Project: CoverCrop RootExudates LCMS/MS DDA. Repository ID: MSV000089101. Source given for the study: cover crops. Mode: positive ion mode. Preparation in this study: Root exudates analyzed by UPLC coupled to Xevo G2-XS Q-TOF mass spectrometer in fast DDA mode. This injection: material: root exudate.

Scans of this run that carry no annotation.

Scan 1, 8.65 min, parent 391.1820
Product m/z,Int.
99.0928,54
149.1314,40
156.0998,42
169.0993,66
193.1090,66
255.0386,65
261.1492,100
265.1597,57
331.2111,42
340.2136,47

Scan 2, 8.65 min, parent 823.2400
Product m/z,Int.
207.0725,5
379.1789,7
537.4476,3
548.7623,3
553.2355,3
609.1597,7
777.3549,4
789.9805,3
797.4393,4
823.2425,100

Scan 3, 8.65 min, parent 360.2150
Product m/z,Int.
78.9877,39
105.0293,36
159.0422,39
219.1216,40
241.1219,85
259.2054,36
279.1780,100
291.1117,38
342.2585,91
354.3029,70

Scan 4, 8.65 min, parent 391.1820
Product m/z,Int.
97.0280,100
121.0377,83
129.0529,90
149.0923,96
154.0113,81
194.0658,79
247.1772,92
289.1832,67
355.2435,83
391.1824,67

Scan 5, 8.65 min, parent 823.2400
Product m/z,Int.
155.0026,3
225.1091,4
461.1413,4
515.2571,3
736.1180,4
760.8522,9
776.9560,3
783.3623,4
805.4473,4
823.2432,100

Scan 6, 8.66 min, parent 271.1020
Product m/z,Int.
105.0340,65
106.0372,3
115.0542,6
117.0710,8
123.0816,9
145.0656,24
173.0607,100
174.0617,4
174.0697,6
239.0870,5

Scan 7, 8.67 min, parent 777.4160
Product m/z,Int.
142.1539,4
457.2409,4
457.2650,10
573.6146,4
591.3266,5
696.0185,4
705.5520,7
760.3138,5
768.9386,4
777.4150,100

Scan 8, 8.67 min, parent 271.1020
Product m/z,Int.
105.0331,45
105.0385,19
117.0657,5
117.0722,6
123.0860,7
145.0667,17
145.0768,6
173.0598,100
174.0620,11
239.0919,4

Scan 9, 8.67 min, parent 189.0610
Product m/z,Int.
93.0688,25
103.0604,55
105.0690,88
115.0556,26
115.0623,43
117.0684,38
128.0603,100
129.0744,34
143.0943,29
146.0679,26

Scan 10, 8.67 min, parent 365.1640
Product m/z,Int.
100.1167,15
135.0825,15
199.1477,20
217.1633,10
245.1581,100
273.1487,21
273.1601,19
303.1688,12
324.1721,11
324.1927,16

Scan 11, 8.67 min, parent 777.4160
Product m/z,Int.
149.0302,9
279.1208,9
347.1558,11
368.1055,14
533.3639,8
655.8028,14
696.3269,9
709.2853,10
768.3346,8
777.4179,100

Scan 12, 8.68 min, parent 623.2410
Product m/z,Int.
90.9748,13
225.0829,8
313.0750,9
323.1234,100
337.1902,9
475.2285,15
475.2485,11
496.8885,15
530.2805,10
576.3107,8

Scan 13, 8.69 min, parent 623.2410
Product m/z,Int.
215.1319,31
221.1281,29
258.1319,36
323.1161,62
323.1264,100
474.2491,37
573.5079,41
592.3158,46
606.3100,31
623.2422,41

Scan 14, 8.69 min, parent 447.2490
Product m/z,Int.
98.9246,75
125.0213,65
137.0829,52
251.1375,64
263.1284,77
309.3035,56
331.2606,100
349.2750,51
384.1960,53
407.0625,87

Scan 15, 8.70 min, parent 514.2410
Product m/z,Int.
121.0645,44
191.0816,42
343.1340,44
344.2172,38
391.1540,70
422.8120,38
433.1806,50
440.7811,100
468.2352,46
496.2590,40

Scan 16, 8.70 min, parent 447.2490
Product m/z,Int.
81.0317,51
190.0214,76
308.2490,61
315.0828,84
324.1408,100
327.1410,50
329.1823,89
387.3174,60
406.1870,51
429.2336,51

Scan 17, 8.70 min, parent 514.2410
Product m/z,Int.
105.0679,50
157.1090,58
398.2667,49
403.0839,64
425.7604,64
430.8395,53
445.2061,50
450.3398,100
469.2675,56
478.3053,50

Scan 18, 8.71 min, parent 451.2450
Product m/z,Int.
147.0853,77
149.0241,86
176.0511,51
349.1641,53
363.3125,54
369.1313,82
391.2846,60
415.2780,56
416.2790,100
433.2566,51

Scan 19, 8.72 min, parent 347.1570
Product m/z,Int.
145.0649,33
172.0396,39
172.1184,35
187.1155,56
219.0414,36
248.0734,36
287.1639,100
287.1748,41
291.1196,66
307.1493,42

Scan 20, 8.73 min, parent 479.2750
Product m/z,Int.
144.0793,45
327.1597,23
362.2551,20
419.2308,24
419.2774,27
436.2859,27
447.2634,21
461.2533,21
461.2793,20
479.2684,100

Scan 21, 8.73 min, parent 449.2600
Product m/z,Int.
111.0536,16
111.0847,18
241.2117,14
278.0776,15
293.1618,14
368.2851,14
368.3048,15
409.0192,12
409.1685,100
449.2616,70

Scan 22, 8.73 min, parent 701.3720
Product m/z,Int.
58.9642,68
396.1603,100
415.1916,88
421.1162,70
515.2750,73
538.0062,82
592.2891,60
605.7677,97
625.3544,83
658.4264,73

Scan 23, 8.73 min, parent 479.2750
Product m/z,Int.
89.0651,29
279.1664,42
321.2375,36
345.8038,27
433.2574,27
438.2657,48
461.2353,33
461.3271,32
462.2919,32
479.2747,100

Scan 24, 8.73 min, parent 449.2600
Product m/z,Int.
176.0920,14
265.1194,25
347.2614,14
362.2054,20
368.0785,16
368.1046,13
409.1640,100
409.1988,22
409.2129,22
449.2630,28

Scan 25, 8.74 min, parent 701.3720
Product m/z,Int.
233.0931,69
301.1955,96
423.2024,69
485.6899,70
563.1104,79
613.3144,48
638.8469,85
643.2740,51
679.8321,100
683.2399,90

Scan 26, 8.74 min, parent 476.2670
Product m/z,Int.
207.0126,73
275.2351,73
294.2879,86
367.2525,93
394.1164,73
413.1743,100
414.3474,80
436.1828,86
458.3380,73
459.7396,71

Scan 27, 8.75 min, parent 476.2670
Product m/z,Int.
193.0860,55
246.1705,53
275.1603,70
353.1435,58
394.1123,100
431.3244,64
435.1626,65
435.1937,84
436.2890,91
441.4176,96

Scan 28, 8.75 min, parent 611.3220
Product m/z,Int.
137.0576,90
179.1106,64
214.1098,65
306.1424,62
323.2027,100
377.3730,54
448.2912,88
473.3716,50
529.3097,68
581.2410,61

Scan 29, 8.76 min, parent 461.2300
Product m/z,Int.
209.1307,27
211.0957,45
239.1324,29
321.2195,22
337.1206,80
338.1105,51
338.1245,100
339.1015,27
356.1289,31
421.2288,23

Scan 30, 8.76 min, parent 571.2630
Product m/z,Int.
139.0830,27
400.3312,18
451.1957,29
526.2542,24
526.7695,16
531.1953,15
548.2739,39
548.7815,54
549.2759,25
571.2607,100

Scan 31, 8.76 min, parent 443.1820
Product m/z,Int.
113.9677,13
116.1065,14
156.9813,11
249.1099,15
321.1344,100
321.1497,42
362.1617,70
362.1743,39
384.1830,13
402.2545,13

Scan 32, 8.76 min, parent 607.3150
Product m/z,Int.
248.1810,68
262.1556,96
285.1590,71
317.2093,59
320.1289,59
343.1118,71
383.2741,100
430.8655,59
502.2982,80
548.4218,77

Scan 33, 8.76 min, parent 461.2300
Product m/z,Int.
207.0715,8
215.1034,6
274.0872,5
325.1312,5
337.1128,24
338.1166,100
339.1032,10
339.1189,23
380.1741,6
421.2085,6

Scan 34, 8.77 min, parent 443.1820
Product m/z,Int.
123.0498,6
278.9854,6
321.1379,100
361.1837,6
362.1650,44
362.1826,9
380.1923,8
383.2742,11
395.2602,7
443.1804,7

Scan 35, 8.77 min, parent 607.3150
Product m/z,Int.
133.0918,93
207.1282,80
220.1770,100
277.1901,68
319.1532,73
344.1380,63
378.2009,60
526.0275,51
587.9760,91
590.5727,60

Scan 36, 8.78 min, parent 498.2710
Product m/z,Int.
97.0632,62
199.1665,98
237.1478,64
279.0984,90
287.1970,66
343.1331,76
413.2927,100
416.1240,74
424.2165,69
451.2389,79

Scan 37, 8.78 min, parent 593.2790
Product m/z,Int.
137.0963,40
166.0739,31
267.1290,38
379.1191,34
457.3293,39
519.2961,41
548.2667,31
553.2739,55
570.7896,75
593.2858,100

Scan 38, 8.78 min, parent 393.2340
Product m/z,Int.
100.1199,15
163.1166,28
181.1151,15
235.1250,13
294.1891,13
295.1185,18
311.1629,16
353.1315,31
353.1434,100
393.2354,26

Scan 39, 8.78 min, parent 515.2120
Product m/z,Int.
171.0451,56
262.1437,100
277.1428,66
291.1317,51
351.1303,70
361.2443,42
367.2131,55
393.1152,70
421.3104,42
453.3047,44

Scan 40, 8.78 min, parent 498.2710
Product m/z,Int.
199.1772,100
217.1689,64
245.1214,96
247.1949,73
267.1627,52
356.2350,60
430.2003,54
452.2821,55
457.2071,79
458.1693,64

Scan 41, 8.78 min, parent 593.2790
Product m/z,Int.
189.0546,45
294.1628,50
535.7919,45
549.2733,32
553.2701,36
570.2781,79
570.2996,60
570.7897,85
570.8121,39
593.2703,100

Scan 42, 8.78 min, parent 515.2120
Product m/z,Int.
143.1122,28
144.0844,46
254.1401,29
335.2401,29
349.3279,31
385.2802,50
422.2945,28
455.2077,28
504.2891,35
515.2115,100

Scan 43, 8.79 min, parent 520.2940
Product m/z,Int.
194.1370,47
195.1399,72
260.1437,56
283.0009,35
285.1977,54
309.1005,34
363.2713,100
480.2283,57
485.2150,33
520.2871,78

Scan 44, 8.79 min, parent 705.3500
Product m/z,Int.
278.1515,6
341.2127,13
343.1263,11
344.1235,7
419.2129,6
468.1043,6
593.2443,7
632.2272,6
664.2759,22
705.3521,100

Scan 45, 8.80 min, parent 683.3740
Product m/z,Int.
236.1236,11
343.1394,13
363.2038,17
436.1723,33
452.2382,20
504.3518,14
534.9246,10
603.2819,21
654.2474,13
683.3688,100

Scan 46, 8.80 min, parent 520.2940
Product m/z,Int.
184.0768,55
253.1100,64
267.1573,62
294.9423,86
327.1521,56
377.4140,66
419.2015,69
461.2716,100
461.3558,53
474.2997,55

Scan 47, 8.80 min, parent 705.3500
Product m/z,Int.
247.1033,20
339.1061,17
344.1346,20
596.0468,17
603.3254,25
605.5624,18
624.3015,20
665.2779,46
666.2769,19
705.3498,100

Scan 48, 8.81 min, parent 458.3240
Product m/z,Int.
220.0690,6
235.1405,6
263.1610,8
272.1357,6
337.1165,100
359.1064,6
379.2317,6
419.1292,7
440.3531,13
458.3173,9

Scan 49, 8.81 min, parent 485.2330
Product m/z,Int.
161.1361,100
231.1774,36
261.1113,39
305.2218,35
307.1032,42
324.0966,71
343.1377,48
359.1749,35
403.1500,34
440.2516,35

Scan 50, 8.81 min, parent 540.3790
Product m/z,Int.
135.1156,59
147.1153,37
149.0231,51
236.1669,51
289.1442,42
322.2020,55
349.0747,44
480.2287,45
523.1949,38
540.3864,100

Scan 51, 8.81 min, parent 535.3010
Product m/z,Int.
109.0722,48
218.1341,56
233.1200,39
366.2023,35
428.2457,43
429.0793,37
443.2180,54
518.2084,36
518.3355,36
535.2949,100

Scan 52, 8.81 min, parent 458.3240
Product m/z,Int.
85.0379,13
177.1346,12
236.2068,15
337.1098,100
337.1251,92
355.1249,17
417.2449,25
419.2000,12
440.3564,13
440.3732,21

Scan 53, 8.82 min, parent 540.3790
Product m/z,Int.
102.0686,67
229.1335,94
235.1493,76
236.1563,74
260.1234,70
307.1529,70
377.1320,100
466.2323,83
494.0895,76
505.2731,67

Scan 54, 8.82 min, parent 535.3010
Product m/z,Int.
287.1347,28
364.1772,23
384.2319,23
387.1841,25
416.2973,40
417.1865,49
494.2935,33
499.3603,27
518.1530,26
535.2961,100

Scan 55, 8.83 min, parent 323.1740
Product m/z,Int.
135.0486,13
143.0834,55
143.0917,30
144.0892,100
145.0991,17
149.0636,9
186.1304,14
186.1377,29
203.1427,16
214.1322,40

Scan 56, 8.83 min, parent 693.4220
Product m/z,Int.
373.1215,77
572.2902,92
585.3337,63
614.3061,57
625.2277,81
636.8047,100
642.3943,77
650.8616,82
663.0157,95
665.3851,65

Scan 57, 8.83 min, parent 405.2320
Product m/z,Int.
206.1900,42
293.2079,31
317.2387,46
317.2533,100
318.2711,29
343.2607,44
348.1853,29
387.2434,75
387.2686,69
405.2281,75

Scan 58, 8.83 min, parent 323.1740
Product m/z,Int.
143.0874,96
144.0886,100
144.0954,39
156.0909,10
185.1322,8
186.1379,37
203.1448,17
213.1274,10
213.1374,8
214.1304,39

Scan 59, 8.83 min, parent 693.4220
Product m/z,Int.
307.1520,48
321.0416,100
413.1291,51
421.1940,41
422.3032,41
455.0401,71
456.9946,59
552.2147,59
619.1817,63
647.3730,42

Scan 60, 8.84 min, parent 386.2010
Product m/z,Int.
128.0394,11
200.1054,8
257.0963,15
273.2411,12
275.1029,14
285.1689,12
304.2128,9
342.2417,100
343.2391,13
345.2173,11

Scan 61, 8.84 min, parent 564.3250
Product m/z,Int.
204.0740,66
225.0703,55
251.1420,57
263.1770,76
297.1547,53
301.1814,72
311.1015,51
337.2314,76
523.1418,100
545.6128,62

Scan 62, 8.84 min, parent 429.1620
Product m/z,Int.
203.1433,49
231.1379,100
259.1385,37
271.1123,28
291.1550,37
355.1523,29
388.2297,71
388.2518,39
389.1227,31
389.1322,94

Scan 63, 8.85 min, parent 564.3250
Product m/z,Int.
117.0963,90
263.1320,100
284.1505,74
297.2274,57
321.1649,49
359.1617,70
374.3128,61
442.8043,84
469.7512,55
482.2143,59

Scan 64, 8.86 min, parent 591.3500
Product m/z,Int.
185.1370,100
207.1507,82
235.1388,46
237.1218,56
396.8643,67
445.0267,48
546.2582,47
551.0353,49
571.9681,76
574.3145,88

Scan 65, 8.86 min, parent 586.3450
Product m/z,Int.
141.0148,20
175.1412,12
199.1716,100
408.7170,19
436.6679,11
439.3347,50
467.3376,12
505.2420,11
546.2671,18
568.3372,13

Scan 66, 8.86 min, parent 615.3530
Product m/z,Int.
105.0747,67
267.1001,73
275.6970,62
290.1058,62
369.2333,64
373.1962,64
444.7563,100
495.7778,69
500.2357,84
600.1528,93

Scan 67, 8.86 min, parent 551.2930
Product m/z,Int.
131.0392,58
133.0914,58
227.1907,86
296.0759,60
299.1685,58
367.1586,57
449.2676,93
491.2448,58
506.2869,100
534.2496,72

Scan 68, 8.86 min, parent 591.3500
Product m/z,Int.
133.0843,20
259.0508,29
363.1883,33
377.1973,24
405.9949,24
419.2088,20
480.1875,27
530.3658,20
531.3358,23
591.3425,100

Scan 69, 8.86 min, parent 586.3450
Product m/z,Int.
199.1697,39
208.1324,15
324.1990,17
419.1652,27
424.2123,26
439.2815,19
540.3631,17
555.3170,28
564.3551,16
586.3423,100

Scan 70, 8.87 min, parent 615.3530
Product m/z,Int.
140.0733,40
165.0744,37
207.0742,33
317.1533,39
359.1644,34
394.2041,35
452.1198,41
459.2519,77
459.3210,38
495.4318,100

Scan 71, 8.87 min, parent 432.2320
Product m/z,Int.
203.1381,18
231.1394,85
232.1440,19
263.1638,87
264.1695,21
291.1620,100
292.1572,16
295.1891,29
355.2133,16
387.2220,21

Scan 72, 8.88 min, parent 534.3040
Product m/z,Int.
268.0586,63
277.1514,85
351.1818,100
352.1773,63
367.1483,64
374.2358,93
379.2751,60
421.2547,55
475.2719,55
517.3206,86

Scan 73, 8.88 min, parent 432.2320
Product m/z,Int.
231.1371,75
231.1510,10
232.1451,11
235.1751,9
259.1325,11
263.1640,100
264.1674,9
291.1603,82
295.1906,25
355.2151,13

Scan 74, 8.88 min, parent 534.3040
Product m/z,Int.
115.1036,57
153.0547,57
337.1753,55
360.1513,54
367.1723,60
401.2998,58
438.2680,54
494.2334,54
517.3481,100
534.2979,82

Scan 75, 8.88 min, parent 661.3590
Product m/z,Int.
356.1180,43
465.2321,67
513.3137,42
536.9968,42
549.2755,47
559.3328,69
622.3479,43
638.3932,50
645.3447,54
661.3578,100

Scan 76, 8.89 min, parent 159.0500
Product m/z,Int.
91.0551,72
115.0556,94
116.0552,22
116.0622,19
129.0687,29
141.0696,94
142.0712,18
144.0505,22
144.0589,100
144.0678,22

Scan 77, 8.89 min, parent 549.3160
Product m/z,Int.
133.0862,17
356.1479,13
396.1577,24
435.2997,26
490.3302,14
491.2822,13
504.1707,17
505.3412,14
521.3005,16
549.3165,100

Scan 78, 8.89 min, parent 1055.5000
Product m/z,Int.
316.1521,14
321.1919,21
367.1568,59
511.2730,18
603.3450,14
665.8050,32
711.3112,100
712.3304,15
864.4236,14
943.8017,13

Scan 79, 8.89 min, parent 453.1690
Product m/z,Int.
97.0657,43
189.0957,44
237.2025,72
261.0818,67
285.1910,57
323.2258,67
335.2003,44
407.3592,89
412.1638,100
412.2299,44

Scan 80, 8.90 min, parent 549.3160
Product m/z,Int.
193.1218,58
220.1054,66
221.1173,100
407.2491,78
418.2771,58
419.2047,61
419.2211,99
436.2851,57
483.2770,61
541.7662,95

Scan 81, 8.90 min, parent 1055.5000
Product m/z,Int.
367.1554,100
408.0721,18
569.1474,22
711.3129,54
711.3703,17
747.0774,16
830.3175,16
893.2759,12
1041.0780,23
1051.6425,27

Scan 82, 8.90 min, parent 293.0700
Product m/z,Int.
261.0744,19
276.0970,100
277.0997,10
278.0758,3

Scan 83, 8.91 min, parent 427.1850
Product m/z,Int.
158.9593,4
249.1855,5
249.2064,5
329.1305,6
345.1587,100
345.1922,5
346.1575,21
346.1740,4
367.3154,5
387.2055,5

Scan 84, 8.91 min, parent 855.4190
Product m/z,Int.
207.0744,12
223.0304,12
367.1583,15
446.2843,10
504.8586,16
511.2507,100
511.2699,34
512.2507,16
741.0630,10
845.0851,30

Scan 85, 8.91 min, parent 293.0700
Product m/z,Int.
91.0520,3
91.0587,5
164.8798,3
261.0718,9
261.0835,6
276.0961,100
277.0898,9
277.1073,12

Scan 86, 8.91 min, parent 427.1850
Product m/z,Int.
251.1819,5
297.1393,5
313.1432,9
345.1479,30
345.1602,100
346.1584,30
346.1777,7
363.1852,7
387.0919,5
392.2025,7

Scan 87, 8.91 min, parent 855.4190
Product m/z,Int.
464.6628,6
511.2517,100
512.2520,53
573.4749,6
617.2234,7
737.3897,10
803.3856,7
804.8937,8
840.9997,7
847.9382,6

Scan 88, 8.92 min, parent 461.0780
Product m/z,Int.
233.1669,79
235.1358,47
252.9698,64
291.1629,93
292.1642,68
319.1490,52
379.1050,100
379.1200,67
380.0452,57
421.2049,63

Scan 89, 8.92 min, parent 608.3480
Product m/z,Int.
118.0614,51
358.1789,57
445.2657,54
481.1716,54
488.1956,68
521.1235,86
541.7338,40
563.2339,57
564.3095,60
591.3506,100

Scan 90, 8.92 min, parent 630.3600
Product m/z,Int.
83.0868,54
317.1871,56
394.1960,100
427.1760,75
517.2789,54
553.3555,62
563.7292,59
567.4206,69
577.3384,62
578.3212,71

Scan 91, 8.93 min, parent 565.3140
Product m/z,Int.
165.0879,24
261.1230,24
287.1446,30
345.1754,25
383.1991,22
415.2669,21
433.2308,22
465.3396,19
466.6991,19
565.3194,100

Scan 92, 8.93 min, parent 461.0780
Product m/z,Int.
191.1326,77
195.1043,100
252.9751,86
277.1393,45
291.1553,76
313.1869,46
347.0856,45
379.1161,80
399.2870,68
420.2394,45

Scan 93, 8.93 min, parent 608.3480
Product m/z,Int.
222.1169,93
232.1353,93
265.1241,85
305.1495,74
331.1984,80
409.2321,80
457.1061,74
532.2787,100
549.2678,83
553.2395,91

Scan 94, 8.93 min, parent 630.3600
Product m/z,Int.
189.0624,58
336.1189,64
380.6885,56
402.1753,56
426.1271,100
464.7116,84
531.6814,68
573.2188,74
573.3588,66
589.3593,78

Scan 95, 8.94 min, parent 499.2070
Product m/z,Int.
177.0280,44
265.1094,48
335.1821,85
369.1864,43
370.2077,60
379.1702,69
379.1898,54
380.1704,100
389.2946,56
418.2781,96

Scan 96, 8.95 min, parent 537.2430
Product m/z,Int.
131.1142,88
291.1505,94
299.1309,81
319.1530,96
336.2166,65
413.8005,73
439.1391,67
475.2485,100
501.7964,81
520.2991,83

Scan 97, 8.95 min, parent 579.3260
Product m/z,Int.
119.0822,62
205.0911,73
249.1172,62
334.1158,100
417.3043,65
421.2226,59
435.6782,76
500.3231,62
562.3007,62
562.3448,71

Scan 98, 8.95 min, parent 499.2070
Product m/z,Int.
111.1273,46
119.0905,51
319.2049,47
322.1571,54
358.2375,58
359.0222,58
363.6981,62
412.1072,100
417.2019,82
455.2605,87

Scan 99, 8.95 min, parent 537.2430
Product m/z,Int.
129.0576,33
252.1493,47
254.1086,53
293.1309,28
353.1669,57
429.1754,38
497.3509,36
518.3443,62
518.3841,28
537.2445,100

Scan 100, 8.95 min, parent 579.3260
Product m/z,Int.
268.2266,50
275.1506,20
323.1047,20
380.9522,22
412.3715,24
493.0758,25
511.2502,44
523.2407,33
539.5848,19
579.3225,100

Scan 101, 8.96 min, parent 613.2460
Product m/z,Int.
126.0079,30
226.0578,100
226.0682,79
227.0630,46
311.1459,14
325.1090,19
451.1750,27
467.2474,13
508.2674,21
575.3149,18

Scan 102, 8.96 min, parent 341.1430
Product m/z,Int.
127.0857,51
139.0150,100
159.0755,59
163.0787,49
177.0963,77
217.1335,51
301.0742,56
301.0849,67
301.1862,77
305.1826,49

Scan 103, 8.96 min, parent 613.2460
Product m/z,Int.
126.0127,16
226.0620,100
227.0689,9
290.1987,11
325.1038,16
383.1874,9
392.2234,10
437.2595,8
520.3184,11
596.3595,15

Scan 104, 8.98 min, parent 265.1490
Product m/z,Int.
119.0872,29
121.1037,24
132.0928,15
135.0803,16
145.1030,37
149.0916,14
205.1635,32
235.1287,28
249.1633,15
250.1624,100

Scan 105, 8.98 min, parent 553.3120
Product m/z,Int.
216.1512,66
273.1187,74
286.3186,63
335.2540,66
377.2285,95
396.8113,100
458.2254,69
458.3633,68
467.2035,63
501.4864,81

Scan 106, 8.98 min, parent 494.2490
Product m/z,Int.
172.1103,5
181.0861,5
183.1064,6
281.1690,4
309.1740,4
327.1432,100
328.1414,10
398.9593,15
412.1352,6
425.2397,6

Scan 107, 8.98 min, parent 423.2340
Product m/z,Int.
221.1301,36
225.0811,33
271.0794,100
281.1169,36
283.2293,32
301.2566,42
383.1887,44
383.2069,39
383.2234,75
405.2732,33

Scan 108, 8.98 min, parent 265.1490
Product m/z,Int.
119.0849,14
121.1013,19
135.0830,10
145.1028,21
149.0945,14
205.1593,10
206.1689,9
235.1347,41
249.1549,11
250.1582,100

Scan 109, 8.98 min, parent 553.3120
Product m/z,Int.
117.0836,75
152.1169,74
209.1260,72
246.1170,62
254.1448,89
271.1285,67
312.1740,75
331.3271,72
489.3795,100
507.4004,62

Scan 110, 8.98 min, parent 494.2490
Product m/z,Int.
168.1378,27
190.1215,7
266.1142,5
281.1441,5
287.2172,6
327.1410,100
328.1424,11
363.2184,5
412.1144,5
412.1242,15

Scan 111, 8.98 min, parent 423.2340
Product m/z,Int.
194.1089,18
194.1158,17
211.1865,16
271.0779,72
271.0966,21
309.1523,17
342.2960,14
363.1965,14
382.2169,25
383.2043,100

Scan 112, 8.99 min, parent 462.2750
Product m/z,Int.
265.1432,51
279.0310,100
279.1605,55
291.2012,52
312.2199,76
363.0516,71
380.2726,70
421.2179,76
422.0844,50
445.2887,50

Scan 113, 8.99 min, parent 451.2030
Product m/z,Int.
135.1264,84
249.1252,97
253.1378,69
271.1957,70
331.1943,94
341.1700,70
366.1751,100
369.1600,89
391.2904,75
433.3826,94

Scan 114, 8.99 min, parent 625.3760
Product m/z,Int.
128.0325,6
265.1038,5
289.1449,8
307.1576,4
407.1903,4
522.2629,9
557.2635,4
561.2807,6
607.2823,4
625.3813,100

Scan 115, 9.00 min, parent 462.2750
Product m/z,Int.
196.0981,20
245.1104,22
269.2119,22
278.1507,29
336.2171,22
361.1670,30
371.2309,24
400.3201,21
402.3264,32
462.2809,100

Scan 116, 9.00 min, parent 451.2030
Product m/z,Int.
191.1427,69
255.1905,87
299.1651,68
331.1349,69
337.2558,66
344.2232,66
369.1583,65
370.1676,96
409.1001,100
434.2676,69

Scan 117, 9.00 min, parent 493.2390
Product m/z,Int.
161.1380,25
207.0928,34
271.1251,21
312.9845,23
327.1423,100
361.2032,27
377.2261,27
411.1549,51
412.1156,20
412.1314,38

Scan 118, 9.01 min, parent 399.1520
Product m/z,Int.
149.1281,9
213.0582,12
239.1352,11
283.2630,100
283.2863,7
296.2935,86
297.2954,24
358.1479,17
359.1591,9
370.9305,8
